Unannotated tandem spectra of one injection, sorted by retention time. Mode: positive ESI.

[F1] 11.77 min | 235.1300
| m/z | rel. int. |
|---|---|
| 217.9875 | 6 |
| 217.2570 | 45 |
| 193.2173 | 5 |
| 191.1246 | 4 |
| 179.1952 | 5 |
| 178.1817 | 6 |
| 165.1376 | 6 |
| 151.1782 | 12 |
| 135.1548 | 100 |
| 113.1267 | 41 |

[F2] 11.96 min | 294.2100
| m/z | rel. int. |
|---|---|
| 277.3457 | 100 |
| 221.2269 | 66 |

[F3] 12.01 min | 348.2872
| m/z | rel. int. |
|---|---|
| 331.3495 | 30 |
| 330.3658 | 100 |
| 329.6666 | 15 |
| 320.2909 | 15 |
| 306.1932 | 11 |
| 303.3120 | 30 |
| 292.3122 | 12 |
| 290.2750 | 17 |
| 288.3315 | 10 |
| 213.1034 | 10 |

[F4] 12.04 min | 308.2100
| m/z | rel. int. |
|---|---|
| 291.2381 | 49 |
| 290.3279 | 55 |
| 276.3250 | 17 |
| 265.3155 | 21 |
| 252.0342 | 23 |
| 251.0688 | 21 |
| 249.2518 | 13 |
| 224.2444 | 39 |
| 210.9318 | 10 |
| 207.2144 | 100 |

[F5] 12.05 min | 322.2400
| m/z | rel. int. |
|---|---|
| 280.2934 | 57 |
| 276.2926 | 48 |
| 251.2376 | 100 |
| 210.2178 | 55 |
| 208.1826 | 64 |
| 207.1484 | 44 |
| 206.1456 | 68 |
| 177.1479 | 81 |
| 151.0975 | 62 |
| 109.0942 | 75 |

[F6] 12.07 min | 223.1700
| m/z | rel. int. |
|---|---|
| 207.1252 | 12 |
| 205.2338 | 100 |
| 177.1856 | 19 |
| 167.1383 | 37 |
| 166.0742 | 38 |
| 165.1133 | 25 |
| 153.1091 | 41 |
| 149.1756 | 12 |
| 139.0834 | 12 |
| 123.1492 | 11 |

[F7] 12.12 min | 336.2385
| m/z | rel. int. |
|---|---|
| 320.2387 | 7 |
| 319.3901 | 100 |
| 309.3603 | 5 |
| 301.3607 | 9 |
| 293.3072 | 4 |
| 292.3371 | 25 |
| 279.3178 | 9 |
| 277.3057 | 7 |
| 235.2764 | 7 |
| 205.2623 | 4 |

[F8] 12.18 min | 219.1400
| m/z | rel. int. |
|---|---|
| 201.1824 | 100 |
| 191.2100 | 16 |
| 178.1523 | 6 |
| 173.2143 | 5 |
| 159.1547 | 16 |
| 149.1778 | 42 |
| 147.1326 | 6 |
| 145.1165 | 57 |
| 135.1555 | 8 |
| 89.1270 | 10 |

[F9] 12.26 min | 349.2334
| m/z | rel. int. |
|---|---|
| 334.1395 | 5 |
| 333.3778 | 100 |
| 332.3908 | 57 |
| 140.0328 | 5 |

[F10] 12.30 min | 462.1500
| m/z | rel. int. |
|---|---|
| 445.2886 | 58 |
| 443.4524 | 5 |
| 350.4016 | 16 |
| 349.4247 | 100 |
| 348.4137 | 40 |
| 321.3696 | 10 |
| 141.1458 | 4 |
| 140.1841 | 7 |

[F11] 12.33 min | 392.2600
| m/z | rel. int. |
|---|---|
| 374.2435 | 45 |
| 308.1973 | 100 |
| 307.1845 | 28 |
| 306.1814 | 9 |
| 290.1829 | 6 |
| 207.1124 | 5 |

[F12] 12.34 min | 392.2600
| m/z | rel. int. |
|---|---|
| 375.1124 | 11 |
| 374.4128 | 100 |
| 308.3671 | 21 |
| 307.3535 | 15 |
| 306.3698 | 4 |
| 290.3523 | 4 |
| 289.3217 | 5 |

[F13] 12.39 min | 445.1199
| m/z | rel. int. |
|---|---|
| 360.2253 | 16 |
| 359.0284 | 100 |
| 344.1322 | 17 |
| 341.0175 | 42 |
| 325.2734 | 11 |
| 311.2579 | 68 |
| 220.9727 | 59 |
| 202.9620 | 53 |
| 149.0448 | 43 |
| 134.9817 | 64 |

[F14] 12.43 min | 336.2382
| m/z | rel. int. |
|---|---|
| 318.3348 | 18 |
| 300.3296 | 5 |
| 292.0719 | 6 |
| 291.3188 | 100 |
| 266.3349 | 7 |
| 265.2487 | 6 |
| 235.2123 | 9 |

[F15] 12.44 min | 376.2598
| m/z | rel. int. |
|---|---|
| 359.2955 | 22 |
| 358.3571 | 100 |
| 344.3445 | 5 |
| 331.1891 | 31 |
| 315.3376 | 5 |
| 313.3316 | 5 |
| 303.1881 | 6 |
| 302.3326 | 17 |
| 293.3472 | 45 |
| 230.9292 | 39 |

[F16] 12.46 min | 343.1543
| m/z | rel. int. |
|---|---|
| 325.3163 | 100 |
| 298.3147 | 34 |
| 287.1501 | 53 |
| 285.0945 | 24 |
| 283.1613 | 27 |
| 269.1773 | 27 |
| 221.1943 | 74 |
| 220.1709 | 43 |
| 219.1579 | 27 |
| 149.1216 | 79 |

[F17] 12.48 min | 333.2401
| m/z | rel. int. |
|---|---|
| 316.2225 | 9 |
| 315.3295 | 100 |
| 297.3281 | 8 |
| 287.3396 | 9 |
| 277.2679 | 7 |
| 275.2820 | 6 |
| 273.3399 | 21 |
| 255.1988 | 22 |
| 211.2336 | 7 |
| 205.2548 | 5 |

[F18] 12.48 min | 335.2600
| m/z | rel. int. |
|---|---|
| 335.2556 | 100 |
| 333.2403 | 5 |
| 317.2107 | 13 |
| 303.2287 | 39 |
| 289.2186 | 5 |
| 265.1769 | 88 |
| 233.1504 | 54 |
| 195.0980 | 7 |
| 149.0591 | 6 |
| 119.0855 | 21 |

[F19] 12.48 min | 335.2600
| m/z | rel. int. |
|---|---|
| 318.3073 | 7 |
| 317.3150 | 76 |
| 303.3115 | 100 |
| 265.9276 | 4 |
| 265.2798 | 97 |
| 233.2703 | 15 |
| 217.2742 | 10 |
| 209.0132 | 4 |
| 119.1425 | 7 |

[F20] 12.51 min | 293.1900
| m/z | rel. int. |
|---|---|
| 276.3359 | 38 |
| 265.3158 | 48 |
| 257.3204 | 91 |
| 237.2857 | 100 |
| 235.2372 | 68 |
| 234.1176 | 30 |
| 233.2619 | 85 |
| 207.2418 | 31 |
| 191.2181 | 27 |
| 179.1408 | 44 |

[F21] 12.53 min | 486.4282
| m/z | rel. int. |
|---|---|
| 477.6537 | 31 |
| 469.4390 | 31 |
| 468.5678 | 21 |
| 441.4247 | 25 |
| 428.4764 | 9 |
| 423.5213 | 20 |
| 405.3629 | 8 |
| 375.4485 | 14 |
| 374.4577 | 100 |
| 373.4537 | 9 |

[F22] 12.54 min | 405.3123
| m/z | rel. int. |
|---|---|
| 388.3561 | 8 |
| 387.4347 | 29 |
| 373.2605 | 5 |
| 369.4532 | 6 |
| 349.2845 | 11 |
| 347.4027 | 7 |
| 237.2569 | 7 |
| 170.8332 | 8 |
| 170.1588 | 100 |
| 169.1878 | 34 |

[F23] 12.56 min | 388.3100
| m/z | rel. int. |
|---|---|
| 372.2463 | 10 |
| 369.7045 | 6 |
| 343.2776 | 100 |
| 331.8227 | 5 |
| 325.3401 | 25 |
| 163.1629 | 40 |

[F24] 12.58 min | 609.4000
| m/z | rel. int. |
|---|---|
| 601.0903 | 100 |
| 592.6437 | 28 |
| 591.4269 | 4 |
| 355.1964 | 12 |
| 227.2505 | 9 |

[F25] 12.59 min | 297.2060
| m/z | rel. int. |
|---|---|
| 256.1119 | 11 |
| 255.3076 | 100 |
| 251.2913 | 100 |
| 238.0484 | 17 |
| 237.2603 | 58 |
| 213.2644 | 14 |
| 209.2475 | 35 |
| 193.2195 | 17 |
| 171.1844 | 28 |
| 113.1221 | 18 |

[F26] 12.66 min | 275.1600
| m/z | rel. int. |
|---|---|
| 257.2751 | 100 |
| 247.3137 | 16 |
| 233.2457 | 22 |
| 229.2080 | 17 |
| 219.1985 | 82 |
| 217.2763 | 20 |
| 205.2084 | 17 |
| 191.1669 | 13 |
| 153.1356 | 12 |
| 149.1171 | 15 |

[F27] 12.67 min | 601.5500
| m/z | rel. int. |
|---|---|
| 601.5541 | 100 |
| 489.4283 | 4 |
| 488.4265 | 9 |
| 487.4279 | 4 |
| 462.4177 | 5 |
| 461.4149 | 10 |
| 460.4117 | 3 |
| 349.2900 | 1 |
| 141.1467 | 7 |
| 140.1434 | 16 |

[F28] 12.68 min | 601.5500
| m/z | rel. int. |
|---|---|
| 584.7246 | 6 |
| 487.6724 | 100 |
| 486.6974 | 5 |

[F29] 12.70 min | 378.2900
| m/z | rel. int. |
|---|---|
| 369.9481 | 7 |
| 360.3724 | 100 |
| 342.4093 | 10 |
| 333.3562 | 48 |
| 322.3537 | 14 |
| 320.3318 | 20 |
| 315.3144 | 10 |
| 292.3557 | 8 |
| 276.3399 | 9 |
| 266.2812 | 6 |

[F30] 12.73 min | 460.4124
| m/z | rel. int. |
|---|---|
| 442.4336 | 4 |
| 404.3803 | 9 |
| 349.2145 | 6 |
| 348.3888 | 100 |
| 347.4195 | 9 |
| 321.3717 | 31 |
| 140.1320 | 11 |

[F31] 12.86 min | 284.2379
| m/z | rel. int. |
|---|---|
| 252.3005 | 94 |
| 249.2607 | 75 |
| 239.2159 | 76 |
| 238.2782 | 100 |
| 235.2884 | 36 |
| 227.2492 | 36 |
| 223.2745 | 56 |
| 155.1040 | 46 |
| 121.1583 | 30 |
| 113.1521 | 31 |

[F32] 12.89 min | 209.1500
| m/z | rel. int. |
|---|---|
| 191.9933 | 9 |
| 191.1620 | 100 |
| 173.1755 | 6 |
| 167.1283 | 13 |
| 163.2036 | 11 |
| 151.1575 | 11 |
| 149.1814 | 19 |
| 135.1628 | 11 |
| 123.1448 | 9 |
| 109.1336 | 5 |

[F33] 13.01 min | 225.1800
| m/z | rel. int. |
|---|---|
| 183.2213 | 13 |
| 179.9604 | 13 |
| 153.1977 | 12 |
| 152.1703 | 11 |
| 151.0367 | 100 |
| 140.0974 | 9 |
| 138.1639 | 10 |
| 137.1792 | 78 |
| 127.0831 | 71 |
| 113.1347 | 9 |

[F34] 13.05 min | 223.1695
| m/z | rel. int. |
|---|---|
| 207.0818 | 24 |
| 181.2157 | 79 |
| 177.9570 | 34 |
| 177.2305 | 100 |
| 167.1998 | 88 |
| 127.1500 | 54 |
| 123.8644 | 22 |
| 111.0665 | 54 |
| 107.0870 | 37 |
| 98.1044 | 20 |

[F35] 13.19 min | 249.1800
| m/z | rel. int. |
|---|---|
| 230.1622 | 29 |
| 204.1464 | 15 |
| 193.1224 | 100 |
| 179.0970 | 21 |
| 178.0945 | 93 |
| 177.0911 | 38 |
| 175.1121 | 23 |
| 151.0754 | 21 |
| 149.0961 | 16 |
| 135.0805 | 31 |

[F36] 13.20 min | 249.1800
| m/z | rel. int. |
|---|---|
| 232.0011 | 10 |
| 194.0201 | 12 |
| 193.2487 | 100 |
| 191.2313 | 14 |
| 179.1766 | 28 |
| 178.1868 | 32 |
| 177.1789 | 14 |
| 149.1570 | 9 |
| 135.1069 | 16 |
| 132.1463 | 10 |

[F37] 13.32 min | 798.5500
| m/z | rel. int. |
|---|---|
| 279.2227 | 20 |
| 278.2195 | 41 |
| 277.2163 | 46 |
| 234.1931 | 28 |
| 233.1899 | 33 |
| 177.1120 | 21 |
| 165.0909 | 17 |
| 134.0892 | 29 |
| 133.0859 | 100 |
| 121.0648 | 19 |

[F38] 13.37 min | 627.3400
| m/z | rel. int. |
|---|---|
| 618.6193 | 36 |
| 609.7130 | 100 |
| 595.5244 | 24 |
| 582.5316 | 26 |
| 569.4554 | 27 |
| 567.5344 | 42 |
| 527.5343 | 46 |
| 526.8235 | 33 |
| 515.5533 | 48 |
| 487.5609 | 23 |

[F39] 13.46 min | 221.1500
| m/z | rel. int. |
|---|---|
| 221.1534 | 100 |
| 203.1429 | 2 |
| 179.1066 | 2 |
| 177.1273 | 4 |
| 165.0910 | 5 |
| 163.1117 | 2 |
| 151.0754 | 17 |
| 149.0961 | 12 |
| 147.0804 | 4 |
| 135.0805 | 2 |

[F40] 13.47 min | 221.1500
| m/z | rel. int. |
|---|---|
| 203.1873 | 81 |
| 179.1448 | 15 |
| 177.1752 | 31 |
| 165.1609 | 45 |
| 163.1892 | 22 |
| 161.1726 | 9 |
| 151.0853 | 74 |
| 149.1103 | 100 |
| 123.1667 | 11 |
| 99.1164 | 8 |

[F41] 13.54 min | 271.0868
| m/z | rel. int. |
|---|---|
| 253.2934 | 100 |
| 229.0845 | 20 |
| 216.0761 | 5 |
| 212.2517 | 6 |
| 211.2549 | 21 |
| 187.2065 | 9 |
| 137.1562 | 4 |

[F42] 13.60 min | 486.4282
| m/z | rel. int. |
|---|---|
| 477.6548 | 24 |
| 469.4428 | 29 |
| 468.5543 | 19 |
| 441.3537 | 15 |
| 423.4894 | 16 |
| 375.4174 | 8 |
| 374.4300 | 100 |
| 354.3742 | 27 |
| 353.4192 | 8 |
| 347.4235 | 32 |

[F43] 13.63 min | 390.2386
| m/z | rel. int. |
|---|---|
| 307.2957 | 20 |
| 306.3527 | 100 |

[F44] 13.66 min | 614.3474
| m/z | rel. int. |
|---|---|
| 599.4718 | 14 |
| 502.3683 | 9 |
| 501.3639 | 20 |
| 483.3558 | 9 |
| 330.1149 | 22 |
| 329.1118 | 100 |
| 274.0893 | 14 |
| 273.0858 | 95 |
| 141.1470 | 8 |
| 140.1433 | 68 |

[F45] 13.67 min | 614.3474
| m/z | rel. int. |
|---|---|
| 605.3583 | 16 |
| 599.6991 | 9 |
| 597.5479 | 16 |
| 596.7100 | 21 |
| 595.6987 | 28 |
| 502.5363 | 34 |
| 501.5323 | 100 |
| 474.5337 | 10 |
| 359.1933 | 11 |
| 357.2104 | 11 |

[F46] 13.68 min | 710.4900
| m/z | rel. int. |
|---|---|
| 279.2234 | 26 |
| 278.2191 | 47 |
| 277.2163 | 50 |
| 234.1924 | 26 |
| 233.1894 | 34 |
| 177.1120 | 18 |
| 165.0901 | 19 |
| 134.0894 | 24 |
| 133.0859 | 100 |
| 121.0642 | 17 |

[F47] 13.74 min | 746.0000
| m/z | rel. int. |
|---|---|
| 292.2345 | 14 |
| 291.2322 | 24 |
| 248.2089 | 12 |
| 247.2056 | 21 |
| 177.1117 | 29 |
| 165.0910 | 12 |
| 134.0891 | 13 |
| 133.0858 | 100 |
| 131.0703 | 13 |
| 121.0648 | 12 |

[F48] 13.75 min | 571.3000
| m/z | rel. int. |
|---|---|
| 326.1829 | 12 |
| 325.1790 | 6 |
| 286.1515 | 11 |
| 285.1478 | 9 |
| 174.0993 | 6 |
| 173.0958 | 8 |
| 136.0836 | 46 |
| 135.0803 | 100 |
| 133.0646 | 10 |
| 107.0490 | 7 |

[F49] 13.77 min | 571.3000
| m/z | rel. int. |
|---|---|
| 553.5848 | 49 |
| 328.2705 | 52 |
| 327.3015 | 75 |
| 326.3096 | 100 |
| 325.2836 | 68 |
| 287.2461 | 30 |
| 286.2515 | 94 |
| 285.2788 | 75 |
| 265.2123 | 30 |
| 135.1184 | 70 |

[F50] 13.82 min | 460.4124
| m/z | rel. int. |
|---|---|
| 443.4493 | 11 |
| 442.5360 | 9 |
| 415.5025 | 6 |
| 404.3665 | 18 |
| 348.4324 | 100 |

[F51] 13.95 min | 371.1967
| m/z | rel. int. |
|---|---|
| 355.0698 | 11 |
| 325.1435 | 22 |
| 285.0093 | 25 |
| 271.1243 | 25 |
| 268.9490 | 7 |
| 268.2631 | 64 |
| 221.1170 | 13 |
| 195.0358 | 100 |
| 149.0594 | 7 |
| 116.9679 | 20 |

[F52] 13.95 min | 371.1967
| m/z | rel. int. |
|---|---|
| 355.2059 | 100 |
| 353.3120 | 25 |
| 329.1541 | 9 |
| 326.3662 | 9 |
| 325.2027 | 28 |
| 315.2483 | 19 |
| 271.1998 | 8 |
| 269.2804 | 7 |
| 259.3276 | 6 |
| 249.2390 | 8 |

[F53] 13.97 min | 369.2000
| m/z | rel. int. |
|---|---|
| 351.3418 | 35 |
| 333.3771 | 6 |
| 313.3249 | 23 |
| 295.2211 | 7 |
| 269.2264 | 17 |
| 247.2546 | 100 |
| 191.1324 | 9 |
| 149.1071 | 11 |

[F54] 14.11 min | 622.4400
| m/z | rel. int. |
|---|---|
| 279.2227 | 33 |
| 278.2191 | 46 |
| 277.2161 | 36 |
| 234.1934 | 20 |
| 233.1899 | 22 |
| 177.1119 | 26 |
| 165.0911 | 26 |
| 134.0893 | 35 |
| 133.0859 | 100 |
| 121.0647 | 23 |

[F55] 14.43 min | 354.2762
| m/z | rel. int. |
|---|---|
| 337.3857 | 43 |
| 319.3529 | 5 |
| 297.3617 | 4 |
| 267.2599 | 23 |
| 175.1921 | 62 |
| 103.1093 | 100 |

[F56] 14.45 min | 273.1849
| m/z | rel. int. |
|---|---|
| 256.0647 | 7 |
| 255.2592 | 100 |
| 245.2966 | 5 |
| 217.2058 | 10 |
| 215.2087 | 4 |
| 149.1700 | 8 |

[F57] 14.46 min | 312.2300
| m/z | rel. int. |
|---|---|
| 294.2513 | 100 |
| 284.2976 | 31 |
| 223.8853 | 28 |
| 211.1055 | 27 |
| 151.8989 | 31 |
| 123.1167 | 70 |
| 111.1162 | 46 |
| 109.1012 | 42 |
| 98.9841 | 91 |
| 95.0858 | 38 |

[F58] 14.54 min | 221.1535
| m/z | rel. int. |
|---|---|
| 203.2339 | 100 |
| 177.1673 | 8 |
| 168.9617 | 4 |
| 165.2006 | 47 |
| 164.1752 | 12 |
| 161.8943 | 6 |
| 161.2070 | 6 |
| 151.1640 | 12 |

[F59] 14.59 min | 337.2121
| m/z | rel. int. |
|---|---|
| 281.3375 | 100 |
| 279.3271 | 42 |
| 225.2007 | 25 |
| 223.0917 | 22 |
| 215.2318 | 28 |
| 195.2458 | 18 |
| 179.1928 | 29 |
| 165.1750 | 17 |
| 151.1348 | 22 |
| 123.0898 | 32 |

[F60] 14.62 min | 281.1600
| m/z | rel. int. |
|---|---|
| 264.2335 | 8 |
| 207.2029 | 100 |
| 206.2215 | 44 |
| 205.1681 | 26 |
| 151.0932 | 11 |
| 150.0605 | 6 |
| 149.1460 | 8 |

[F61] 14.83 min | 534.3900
| m/z | rel. int. |
|---|---|
| 517.3625 | 88 |
| 405.2394 | 54 |
| 404.2370 | 35 |
| 279.2227 | 49 |
| 278.2194 | 37 |
| 277.2156 | 34 |
| 177.1120 | 29 |
| 165.0902 | 25 |
| 134.0893 | 48 |
| 133.0859 | 100 |

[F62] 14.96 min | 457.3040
| m/z | rel. int. |
|---|---|
| 439.5035 | 14 |
| 399.3598 | 100 |
| 397.3054 | 4 |

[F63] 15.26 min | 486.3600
| m/z | rel. int. |
|---|---|
| 469.5014 | 9 |
| 468.5012 | 12 |
| 467.4670 | 5 |
| 441.2546 | 9 |
| 427.4997 | 7 |
| 399.3509 | 100 |

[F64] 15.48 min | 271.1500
| m/z | rel. int. |
|---|---|
| 271.1513 | 9 |
| 209.1169 | 7 |
| 165.0908 | 45 |
| 147.0803 | 7 |
| 133.0859 | 21 |
| 121.0647 | 100 |
| 93.0699 | 7 |

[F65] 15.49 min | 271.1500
| m/z | rel. int. |
|---|---|
| 253.2993 | 8 |
| 227.2248 | 9 |
| 209.2160 | 53 |
| 183.1772 | 17 |
| 177.1982 | 35 |
| 165.2145 | 100 |
| 133.1128 | 24 |
| 121.1050 | 10 |

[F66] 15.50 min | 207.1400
| m/z | rel. int. |
|---|---|
| 171.1715 | 10 |
| 166.0629 | 17 |
| 149.1475 | 87 |
| 147.9800 | 14 |
| 147.1587 | 22 |
| 137.9818 | 32 |
| 137.0320 | 100 |
| 135.1511 | 26 |
| 133.0182 | 35 |
| 123.1055 | 93 |

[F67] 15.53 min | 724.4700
| m/z | rel. int. |
|---|---|
| 278.2193 | 15 |
| 277.2160 | 15 |
| 234.1930 | 9 |
| 233.1896 | 12 |
| 165.0908 | 7 |
| 147.0804 | 5 |
| 147.0650 | 9 |
| 121.0647 | 7 |
| 104.0423 | 15 |
| 103.0390 | 100 |

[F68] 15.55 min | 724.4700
| m/z | rel. int. |
|---|---|
| 707.7020 | 26 |
| 706.6007 | 100 |
| 594.4876 | 22 |
| 322.3359 | 19 |
| 321.3459 | 15 |
| 279.2155 | 18 |
| 278.2700 | 28 |
| 277.2741 | 29 |
| 236.1481 | 16 |
| 235.1594 | 29 |

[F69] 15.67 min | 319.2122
| m/z | rel. int. |
|---|---|
| 301.3514 | 82 |
| 291.3622 | 4 |
| 263.2951 | 100 |
| 261.2469 | 9 |
| 207.2022 | 22 |
| 177.1906 | 6 |
| 165.1815 | 6 |
| 121.1524 | 4 |

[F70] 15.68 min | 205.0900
| m/z | rel. int. |
|---|---|
| 188.1445 | 4 |
| 177.1560 | 11 |
| 163.1399 | 47 |
| 149.9323 | 7 |
| 149.1227 | 100 |
| 147.1082 | 12 |
| 146.0195 | 5 |
| 133.1589 | 4 |
| 95.0318 | 8 |

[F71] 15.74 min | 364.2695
| m/z | rel. int. |
|---|---|
| 346.3348 | 9 |
| 319.2812 | 100 |
| 318.1177 | 4 |
| 263.2154 | 13 |

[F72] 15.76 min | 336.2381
| m/z | rel. int. |
|---|---|
| 319.3256 | 100 |
| 307.2813 | 12 |
| 302.8447 | 16 |
| 292.3645 | 49 |
| 290.7062 | 41 |
| 279.7818 | 24 |
| 252.3163 | 13 |
| 243.8308 | 10 |
| 238.2347 | 11 |
| 196.2271 | 60 |

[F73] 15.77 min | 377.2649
| m/z | rel. int. |
|---|---|
| 360.4225 | 9 |
| 359.4148 | 100 |
| 345.3727 | 99 |
| 341.3995 | 7 |
| 321.3766 | 8 |
| 317.3123 | 7 |
| 295.2946 | 11 |
| 294.2976 | 5 |
| 265.2151 | 4 |
| 251.2899 | 6 |

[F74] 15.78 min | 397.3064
| m/z | rel. int. |
|---|---|
| 379.3833 | 100 |
| 378.6977 | 10 |
| 365.1961 | 12 |
| 351.2879 | 10 |
| 341.2076 | 8 |
| 337.3468 | 21 |
| 323.2099 | 10 |
| 275.2809 | 7 |
| 208.2153 | 25 |
| 163.1286 | 10 |

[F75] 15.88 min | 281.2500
| m/z | rel. int. |
|---|---|
| 264.1989 | 9 |
| 263.3314 | 100 |
| 235.2715 | 9 |
| 207.2004 | 10 |

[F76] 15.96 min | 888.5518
| m/z | rel. int. |
|---|---|
| 871.8177 | 56 |
| 871.1158 | 9 |
| 801.9047 | 10 |
| 531.5947 | 7 |
| 235.2021 | 5 |
| 227.8774 | 11 |
| 227.2677 | 100 |

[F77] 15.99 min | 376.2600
| m/z | rel. int. |
|---|---|
| 359.2927 | 32 |
| 358.3875 | 100 |
| 357.4217 | 9 |
| 344.2724 | 7 |
| 331.3197 | 11 |
| 320.3112 | 11 |
| 318.3769 | 7 |
| 316.3100 | 11 |
| 302.3280 | 19 |
| 293.2334 | 34 |

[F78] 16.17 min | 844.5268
| m/z | rel. int. |
|---|---|
| 827.7477 | 46 |
| 826.8317 | 5 |
| 659.8352 | 29 |
| 531.5330 | 5 |
| 487.4620 | 8 |
| 227.2689 | 100 |

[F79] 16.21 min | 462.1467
| m/z | rel. int. |
|---|---|
| 445.3482 | 100 |

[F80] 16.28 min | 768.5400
| m/z | rel. int. |
|---|---|
| 292.2353 | 26 |
| 291.2314 | 25 |
| 253.2157 | 42 |
| 248.2086 | 55 |
| 247.2053 | 66 |
| 147.0801 | 27 |
| 134.0892 | 24 |
| 133.0858 | 100 |
| 121.0647 | 42 |
| 90.0630 | 24 |

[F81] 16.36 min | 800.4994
| m/z | rel. int. |
|---|---|
| 783.6088 | 100 |
| 701.1084 | 7 |
| 531.4972 | 7 |
| 487.4907 | 17 |

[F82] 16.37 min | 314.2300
| m/z | rel. int. |
|---|---|
| 258.3080 | 100 |
| 252.7970 | 22 |
| 251.3099 | 34 |
| 238.7951 | 18 |
| 183.1493 | 24 |
| 156.0704 | 17 |
| 151.1207 | 19 |
| 150.0782 | 40 |
| 148.9757 | 41 |
| 109.1226 | 50 |

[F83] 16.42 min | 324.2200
| m/z | rel. int. |
|---|---|
| 279.3433 | 21 |
| 267.9966 | 5 |
| 263.9533 | 100 |

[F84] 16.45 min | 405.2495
| m/z | rel. int. |
|---|---|
| 375.2516 | 62 |
| 321.1920 | 10 |
| 303.1816 | 100 |
| 291.1942 | 20 |

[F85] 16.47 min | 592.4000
| m/z | rel. int. |
|---|---|
| 592.3984 | 11 |
| 279.2225 | 11 |
| 278.2192 | 15 |
| 277.2162 | 12 |
| 165.0907 | 11 |
| 147.0656 | 9 |
| 121.0648 | 8 |
| 105.0432 | 12 |
| 104.0424 | 22 |
| 103.0390 | 100 |

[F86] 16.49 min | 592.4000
| m/z | rel. int. |
|---|---|
| 575.5401 | 99 |
| 574.5236 | 94 |
| 463.3454 | 70 |
| 462.3726 | 100 |
| 461.3346 | 33 |
| 322.3496 | 31 |
| 278.2786 | 34 |
| 277.2083 | 30 |
| 236.1638 | 25 |
| 235.1730 | 30 |

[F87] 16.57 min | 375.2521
| m/z | rel. int. |
|---|---|
| 357.3996 | 4 |
| 331.3691 | 7 |
| 318.3057 | 20 |
| 317.3522 | 16 |
| 292.2929 | 7 |
| 291.3316 | 100 |
| 275.1253 | 5 |
| 274.2680 | 68 |
| 259.2755 | 31 |

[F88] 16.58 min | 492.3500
| m/z | rel. int. |
|---|---|
| 483.8964 | 5 |
| 474.5405 | 9 |
| 406.1982 | 5 |
| 405.3835 | 100 |
| 379.4631 | 4 |
| 363.4397 | 20 |

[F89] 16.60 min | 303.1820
| m/z | rel. int. |
|---|---|
| 284.6842 | 13 |
| 275.3233 | 19 |
| 247.1955 | 49 |
| 220.1897 | 68 |
| 219.1452 | 100 |
| 201.2075 | 40 |
| 163.2030 | 16 |
| 149.1769 | 16 |
| 145.1326 | 11 |
| 135.1272 | 26 |

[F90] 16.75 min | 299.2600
| m/z | rel. int. |
|---|---|
| 283.1330 | 5 |
| 282.3259 | 84 |
| 281.3143 | 100 |
| 265.2369 | 8 |
| 243.2500 | 19 |
| 241.2756 | 5 |
| 217.1526 | 9 |
| 201.1992 | 5 |
| 189.1804 | 7 |
| 149.1934 | 5 |

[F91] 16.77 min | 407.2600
| m/z | rel. int. |
|---|---|
| 377.4221 | 83 |
| 376.4476 | 37 |
| 305.3431 | 79 |
| 304.3327 | 100 |
| 303.3372 | 39 |
| 169.0639 | 5 |

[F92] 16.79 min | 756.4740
| m/z | rel. int. |
|---|---|
| 739.5771 | 75 |
| 657.1610 | 17 |
| 487.4266 | 14 |
| 227.2450 | 100 |

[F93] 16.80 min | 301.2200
| m/z | rel. int. |
|---|---|
| 264.0113 | 43 |
| 245.2895 | 55 |
| 229.1938 | 25 |
| 217.2450 | 66 |
| 203.1836 | 43 |
| 201.2091 | 100 |
| 179.2239 | 32 |
| 149.1871 | 40 |
| 140.0581 | 54 |
| 135.1263 | 36 |

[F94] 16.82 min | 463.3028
| m/z | rel. int. |
|---|---|
| 455.2501 | 4 |
| 447.3084 | 100 |
| 446.5030 | 39 |
| 445.5423 | 22 |
| 419.4792 | 7 |
| 407.2628 | 5 |
| 406.3836 | 68 |
| 405.3952 | 29 |
| 371.4594 | 5 |
| 370.7068 | 4 |

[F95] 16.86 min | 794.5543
| m/z | rel. int. |
|---|---|
| 665.4381 | 18 |
| 647.4280 | 100 |
| 629.4183 | 6 |
| 581.3810 | 9 |
| 563.3698 | 71 |
| 277.2163 | 16 |
| 233.1898 | 11 |
| 133.0860 | 5 |

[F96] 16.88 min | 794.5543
| m/z | rel. int. |
|---|---|
| 777.8196 | 12 |
| 647.5984 | 100 |
| 643.6138 | 12 |

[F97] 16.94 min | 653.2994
| m/z | rel. int. |
|---|---|
| 635.4438 | 11 |
| 597.3936 | 100 |
| 579.4026 | 11 |
| 541.3362 | 18 |

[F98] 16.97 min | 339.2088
| m/z | rel. int. |
|---|---|
| 321.4011 | 32 |
| 283.9184 | 11 |
| 283.2634 | 100 |

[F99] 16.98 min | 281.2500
| m/z | rel. int. |
|---|---|
| 264.2965 | 14 |
| 263.3047 | 100 |
| 245.2869 | 30 |
| 225.2611 | 5 |
| 224.2599 | 4 |
| 223.2429 | 11 |
| 207.1630 | 7 |
| 169.1725 | 4 |
| 165.1679 | 4 |
| 155.1617 | 7 |

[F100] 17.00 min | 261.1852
| m/z | rel. int. |
|---|---|
| 243.2285 | 92 |
| 219.1603 | 11 |
| 217.2169 | 12 |
| 205.1937 | 53 |
| 201.1568 | 12 |
| 191.1818 | 36 |
| 177.1612 | 100 |
| 163.1537 | 73 |
| 149.0987 | 62 |
| 135.1004 | 34 |

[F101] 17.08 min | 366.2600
| m/z | rel. int. |
|---|---|
| 349.4286 | 100 |
| 330.6992 | 11 |
| 306.3208 | 6 |

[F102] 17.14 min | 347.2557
| m/z | rel. int. |
|---|---|
| 329.3529 | 35 |
| 319.3806 | 6 |
| 316.1484 | 4 |
| 315.3370 | 100 |
| 277.3011 | 11 |
| 245.2587 | 6 |
| 151.1494 | 4 |

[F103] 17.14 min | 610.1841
| m/z | rel. int. |
|---|---|
| 418.9950 | 9 |
| 415.0361 | 10 |
| 400.9847 | 9 |
| 355.0697 | 100 |
| 299.0616 | 22 |
| 285.0096 | 29 |
| 281.0511 | 11 |
| 239.0946 | 17 |
| 221.0840 | 25 |
| 149.0448 | 16 |

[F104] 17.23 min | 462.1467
| m/z | rel. int. |
|---|---|
| 445.2520 | 100 |
| 444.5067 | 21 |
| 443.5364 | 11 |

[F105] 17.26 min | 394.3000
| m/z | rel. int. |
|---|---|
| 377.4270 | 36 |
| 205.8738 | 11 |
| 205.1543 | 100 |

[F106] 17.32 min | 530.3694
| m/z | rel. int. |
|---|---|
| 513.5013 | 11 |
| 512.5148 | 15 |
| 485.5244 | 92 |
| 404.4000 | 49 |
| 403.3577 | 22 |
| 373.3312 | 100 |
| 359.3874 | 14 |
| 336.3969 | 31 |
| 335.3906 | 16 |
| 209.1989 | 15 |

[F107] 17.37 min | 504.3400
| m/z | rel. int. |
|---|---|
| 487.4587 | 23 |
| 486.3792 | 38 |
| 375.2900 | 46 |
| 374.3097 | 100 |
| 373.3297 | 41 |
| 235.1893 | 6 |
| 210.1932 | 5 |
| 209.1534 | 5 |

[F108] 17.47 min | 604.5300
| m/z | rel. int. |
|---|---|
| 604.5273 | 80 |
| 492.4015 | 65 |
| 465.3906 | 16 |
| 380.2767 | 23 |
| 353.2656 | 22 |
| 241.1404 | 7 |
| 140.1434 | 100 |

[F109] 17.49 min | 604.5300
| m/z | rel. int. |
|---|---|
| 596.0098 | 6 |
| 587.5622 | 20 |
| 586.5948 | 14 |
| 559.6018 | 8 |
| 541.5344 | 7 |
| 504.3604 | 12 |
| 491.7121 | 18 |
| 465.5641 | 100 |
| 380.4600 | 66 |
| 353.4243 | 31 |

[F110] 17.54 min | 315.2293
| m/z | rel. int. |
|---|---|
| 300.9513 | 14 |
| 258.7303 | 14 |
| 245.3040 | 15 |
| 243.1920 | 10 |
| 233.2380 | 100 |
| 231.1826 | 25 |
| 217.2716 | 20 |
| 191.7728 | 10 |
| 151.1841 | 20 |
| 133.1680 | 9 |

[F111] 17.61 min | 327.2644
| m/z | rel. int. |
|---|---|
| 309.3573 | 22 |
| 271.3329 | 5 |
| 267.2387 | 9 |
| 251.0963 | 5 |
| 225.2395 | 6 |
| 214.2296 | 12 |
| 169.9302 | 6 |
| 169.2099 | 100 |
| 151.1888 | 5 |

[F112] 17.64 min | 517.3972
| m/z | rel. int. |
|---|---|
| 517.3968 | 94 |
| 487.3985 | 11 |
| 461.3344 | 9 |
| 431.3362 | 100 |
| 388.2818 | 6 |
| 363.2740 | 10 |

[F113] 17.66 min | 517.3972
| m/z | rel. int. |
|---|---|
| 500.4536 | 6 |
| 499.4741 | 11 |
| 487.5171 | 46 |
| 461.4637 | 25 |
| 432.1716 | 5 |
| 431.4605 | 100 |
| 430.4159 | 4 |
| 390.3997 | 5 |
| 364.3837 | 27 |
| 362.3472 | 8 |

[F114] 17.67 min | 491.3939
| m/z | rel. int. |
|---|---|
| 491.3933 | 92 |
| 379.2689 | 100 |

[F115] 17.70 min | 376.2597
| m/z | rel. int. |
|---|---|
| 360.1992 | 5 |
| 359.3482 | 28 |
| 358.3140 | 100 |
| 344.3877 | 5 |
| 332.3991 | 6 |
| 331.3134 | 7 |
| 330.3885 | 5 |
| 318.3134 | 9 |
| 302.2790 | 18 |
| 293.3596 | 20 |

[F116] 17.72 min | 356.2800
| m/z | rel. int. |
|---|---|
| 341.4155 | 7 |
| 283.3542 | 5 |
| 269.0335 | 9 |
| 268.3161 | 100 |

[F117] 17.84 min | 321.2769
| m/z | rel. int. |
|---|---|
| 303.3311 | 54 |
| 275.3252 | 5 |
| 237.1962 | 5 |
| 209.9678 | 6 |
| 209.1967 | 100 |

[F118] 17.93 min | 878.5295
| m/z | rel. int. |
|---|---|
| 861.8218 | 22 |
| 860.6697 | 7 |
| 843.5343 | 100 |
| 801.6279 | 9 |
| 499.4165 | 9 |
| 457.4325 | 7 |
| 385.3701 | 9 |
| 384.7099 | 16 |
| 271.0551 | 72 |
| 229.2155 | 10 |

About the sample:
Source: Homo sapiens
Mass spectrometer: LTQ Orbitrap Velos
Study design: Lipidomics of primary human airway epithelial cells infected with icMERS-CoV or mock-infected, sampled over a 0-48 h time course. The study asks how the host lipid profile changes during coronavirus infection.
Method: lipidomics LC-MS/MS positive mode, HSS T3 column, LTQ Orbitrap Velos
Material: primary human airway epithelial cells
Treatment: mock infection
Time: 12 h
Project: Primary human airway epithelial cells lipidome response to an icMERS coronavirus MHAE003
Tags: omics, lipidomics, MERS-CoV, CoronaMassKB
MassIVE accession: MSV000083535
